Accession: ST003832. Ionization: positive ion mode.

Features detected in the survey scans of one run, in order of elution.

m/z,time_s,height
184.889,1085,7.4e4
202.922,1085,7.2e4
164.930,1085,5.1e4
226.936,1087,1.0e5
362.897,1087,5.4e4
224.881,1087,5.0e4
218.949,1087,5.0e4
268.893,1087,4.7e4
358.880,1088,7.1e4
398.872,1088,4.4e4
464.844,1088,4.3e4
330.845,1088,3.5e4
158.165,1090,2.5e5
263.146,1090,1.3e5
89.107,1090,6.9e4
145.986,1090,6.1e4
191.128,1091,1.4e5
149.023,1094,4.1e5
140.972,1097,1.7e5
250.177,1097,4.3e4
146.980,1100,4.3e5
180.964,1100,1.5e5
484.895,1100,5.4e4
286.928,1102,1.0e5
273.167,1102,1.0e5
75.199,1102,9.5e4
292.908,1102,9.4e4
84.963,1103,2.5e5
82.089,1105,8.6e4
550.838,1106,3.6e5
897.756,1106,2.2e5
792.293,1106,1.8e5
919.738,1106,1.7e5
315.906,1106,1.6e5
941.720,1106,1.5e5
77.642,1106,1.4e5
696.849,1106,1.4e5
356.913,1106,9.1e4
77.641,1106,8.7e4
625.786,1107,4.7e5
739.813,1107,4.0e5
812.303,1107,2.5e5
815.746,1107,1.9e5
700.767,1107,1.6e5
582.339,1107,1.4e5
918.769,1107,1.2e5
72.757,1107,1.1e5
886.763,1109,4.7e5
729.792,1109,4.7e5
802.782,1109,4.6e5
488.869,1109,4.2e5
783.776,1109,2.8e5
981.738,1109,2.6e5
559.855,1109,2.4e5
678.813,1109,2.4e5
899.730,1109,2.3e5
804.728,1109,2.1e5
168.952,1109,2.0e5
212.032,1109,2.0e5
801.311,1109,1.9e5
292.876,1109,1.6e5
606.294,1109,1.5e5
961.728,1109,1.4e5
802.816,1109,1.4e5
421.870,1109,1.3e5
88.977,1109,1.2e5
340.717,1109,1.1e5
82.089,1109,1.1e5
100.751,1109,1.0e5
80.085,1109,7.7e4
870.701,1110,4.7e5
813.773,1110,4.1e5
771.781,1110,4.0e5
84.963,1110,3.2e5
740.782,1110,2.8e5
381.903,1110,2.8e5
972.721,1110,2.8e5
823.293,1110,2.7e5
949.267,1110,2.1e5
382.904,1110,1.9e5
75.200,1110,1.8e5
477.846,1110,1.7e5
896.785,1110,1.6e5
593.330,1110,1.4e5
253.931,1110,1.4e5
91.420,1110,1.2e5
70.753,1110,1.1e5
213.939,1110,1.1e5
70.314,1110,9.5e4
84.970,1110,9.4e4
104.992,1110,9.1e4
297.921,1112,4.3e5
169.980,1112,4.3e5
106.971,1112,4.1e5
320.904,1112,4.0e5
711.755,1112,3.6e5
298.922,1112,3.5e5
625.802,1112,3.5e5
466.841,1112,3.4e5
709.783,1112,3.2e5
